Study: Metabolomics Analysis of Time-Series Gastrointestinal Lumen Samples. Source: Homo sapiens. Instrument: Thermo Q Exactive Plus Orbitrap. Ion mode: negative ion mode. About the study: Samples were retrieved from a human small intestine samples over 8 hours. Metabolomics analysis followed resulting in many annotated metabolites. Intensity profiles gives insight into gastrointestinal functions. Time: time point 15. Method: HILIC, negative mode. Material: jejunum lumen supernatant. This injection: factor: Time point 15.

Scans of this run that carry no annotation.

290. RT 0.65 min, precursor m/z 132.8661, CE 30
132.866	999
101.255	15
80.068	13

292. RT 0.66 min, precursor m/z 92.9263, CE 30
92.926	999
58.069	112
89.896	99
83.054	88

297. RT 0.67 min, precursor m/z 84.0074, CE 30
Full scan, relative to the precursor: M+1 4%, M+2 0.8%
53.640	999
76.272	910
58.306	807
53.041	776
54.459	724

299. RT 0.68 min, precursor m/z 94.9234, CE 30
94.923	999
76.969	325
52.044	148

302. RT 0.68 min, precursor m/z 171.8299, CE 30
136.861	999
134.864	945
171.830	383
136.151	20
120.848	19
158.967	18

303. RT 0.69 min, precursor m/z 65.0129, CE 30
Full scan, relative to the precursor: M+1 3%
65.013	999
53.909	10

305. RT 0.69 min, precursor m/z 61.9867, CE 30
61.987	999

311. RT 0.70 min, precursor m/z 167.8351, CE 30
132.866	999
167.835	240

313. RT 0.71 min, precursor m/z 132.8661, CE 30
132.866	999
56.003	15

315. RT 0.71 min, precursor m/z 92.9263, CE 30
92.926	999
61.126	92

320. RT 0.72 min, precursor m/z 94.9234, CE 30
94.924	999
76.968	648
64.431	140

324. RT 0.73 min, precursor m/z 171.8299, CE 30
134.864	999
136.861	935
171.830	386
108.070	22
115.919	22
168.047	20

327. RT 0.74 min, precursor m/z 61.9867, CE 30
61.987	999

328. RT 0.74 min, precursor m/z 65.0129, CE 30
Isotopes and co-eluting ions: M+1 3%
65.013	999
57.260	12

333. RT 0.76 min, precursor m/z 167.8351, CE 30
132.866	999
167.835	189

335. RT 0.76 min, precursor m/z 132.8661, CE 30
132.866	999
104.865	17
98.097	17
59.063	14

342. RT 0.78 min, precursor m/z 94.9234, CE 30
94.923	999
76.968	664

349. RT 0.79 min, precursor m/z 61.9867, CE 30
61.987	999

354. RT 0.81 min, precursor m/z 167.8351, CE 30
132.866	999
167.835	198

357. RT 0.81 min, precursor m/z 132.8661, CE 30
132.866	999
79.894	16
79.888	15
57.758	15
74.205	14
58.565	14

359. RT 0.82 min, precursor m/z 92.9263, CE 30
92.926	999
71.490	91
65.013	89
81.367	86
85.573	81
65.238	77

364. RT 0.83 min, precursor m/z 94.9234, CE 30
94.923	999
76.968	469
78.301	138
78.428	120
51.608	113

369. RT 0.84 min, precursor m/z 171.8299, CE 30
136.861	999
134.864	946
171.830	408
159.816	26

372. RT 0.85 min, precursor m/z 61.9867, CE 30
61.987	999

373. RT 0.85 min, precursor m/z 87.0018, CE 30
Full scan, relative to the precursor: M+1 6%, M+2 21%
87.002	999

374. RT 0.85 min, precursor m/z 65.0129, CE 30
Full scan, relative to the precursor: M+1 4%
65.013	999
53.056	9

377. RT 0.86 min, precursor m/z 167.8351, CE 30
132.866	999
167.835	199

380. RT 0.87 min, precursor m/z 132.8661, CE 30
132.866	999
89.284	20
75.391	16
51.163	15

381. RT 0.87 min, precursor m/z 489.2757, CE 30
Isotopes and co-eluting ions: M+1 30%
283.109	999
489.274	13

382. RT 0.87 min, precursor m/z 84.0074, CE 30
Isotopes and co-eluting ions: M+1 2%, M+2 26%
80.384	999
67.553	755
55.855	692

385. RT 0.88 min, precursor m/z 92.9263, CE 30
92.926	999
65.013	156
58.424	147

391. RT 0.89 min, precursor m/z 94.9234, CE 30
94.923	999
65.025	305
76.968	255

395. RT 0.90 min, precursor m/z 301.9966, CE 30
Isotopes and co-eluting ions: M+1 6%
301.997	999
231.994	907
112.000	380
222.048	207
206.999	40

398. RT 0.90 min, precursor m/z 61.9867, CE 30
61.987	999

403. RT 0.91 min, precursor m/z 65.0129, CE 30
65.013	999
62.320	11

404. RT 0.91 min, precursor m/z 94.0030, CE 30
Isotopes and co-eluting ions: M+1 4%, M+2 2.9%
64.005	999
94.003	990
90.261	210
55.805	179

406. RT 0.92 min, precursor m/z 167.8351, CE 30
132.866	999
167.835	235
137.929	14

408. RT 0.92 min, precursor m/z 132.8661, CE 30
132.866	999
108.287	19
107.498	19
85.091	17
70.417	16
63.227	15
52.179	14

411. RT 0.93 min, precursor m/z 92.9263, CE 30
92.926	999
53.080	145
78.923	133

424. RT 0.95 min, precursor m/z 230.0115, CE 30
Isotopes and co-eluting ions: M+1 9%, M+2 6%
150.054	999
230.012	139

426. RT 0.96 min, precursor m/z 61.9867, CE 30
61.987	999

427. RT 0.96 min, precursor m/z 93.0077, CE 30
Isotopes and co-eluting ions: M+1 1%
93.008	999
65.013	388
65.997	112

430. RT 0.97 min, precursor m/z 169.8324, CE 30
134.864	999
132.866	313
169.832	258
134.889	12

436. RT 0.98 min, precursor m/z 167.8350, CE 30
132.866	999
167.835	175
68.700	10

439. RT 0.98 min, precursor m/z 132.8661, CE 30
132.866	999
99.998	18
71.131	17
63.230	16
67.314	16
52.603	15

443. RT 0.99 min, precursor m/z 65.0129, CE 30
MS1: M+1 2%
65.013	999
64.005	10

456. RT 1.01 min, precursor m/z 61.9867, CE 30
61.987	999

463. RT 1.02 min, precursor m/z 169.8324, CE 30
134.864	999
132.866	307
169.833	270

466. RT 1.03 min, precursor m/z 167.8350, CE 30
132.866	999
167.835	214
153.005	10

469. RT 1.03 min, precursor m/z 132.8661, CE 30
132.866	999
113.681	14
119.064	14
79.535	14
92.586	13
59.522	13
55.616	13
80.528	13
60.201	11

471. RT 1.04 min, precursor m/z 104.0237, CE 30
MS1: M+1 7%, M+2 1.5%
64.920	999
60.002	906
92.931	887
52.014	886
96.003	818
52.074	810
67.045	767
50.955	698

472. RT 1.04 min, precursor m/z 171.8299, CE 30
136.861	999
134.864	983
171.830	370
66.203	25
108.662	21
67.209	20
74.791	20
52.257	19
115.367	19
54.664	18

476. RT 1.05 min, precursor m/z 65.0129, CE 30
65.013	999
64.005	13

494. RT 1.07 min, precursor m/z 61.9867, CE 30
61.987	999

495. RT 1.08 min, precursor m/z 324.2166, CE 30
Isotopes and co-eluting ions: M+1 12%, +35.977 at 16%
198.381	999
304.203	321
67.396	243
322.550	238
137.399	227
136.761	226
148.365	219
51.134	204

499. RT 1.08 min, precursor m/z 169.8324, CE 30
134.864	999
132.866	344
169.833	290

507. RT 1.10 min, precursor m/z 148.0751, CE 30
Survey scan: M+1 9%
148.075	999
120.080	207
132.044	20

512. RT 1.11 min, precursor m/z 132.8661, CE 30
132.866	999
102.045	30
75.873	23
118.104	23
91.067	23
68.896	21

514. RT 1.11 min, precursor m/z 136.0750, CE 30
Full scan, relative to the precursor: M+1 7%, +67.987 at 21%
121.051	999
136.075	769
113.909	97

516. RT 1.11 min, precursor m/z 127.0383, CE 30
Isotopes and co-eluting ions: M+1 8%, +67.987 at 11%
71.048	999

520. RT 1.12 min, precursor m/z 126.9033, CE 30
126.903	999
126.881	13
126.932	6

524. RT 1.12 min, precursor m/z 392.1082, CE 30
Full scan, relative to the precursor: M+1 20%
61.987	999
272.707	41
304.201	39
237.736	38
74.036	31

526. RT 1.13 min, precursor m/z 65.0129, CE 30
65.013	999
64.005	11
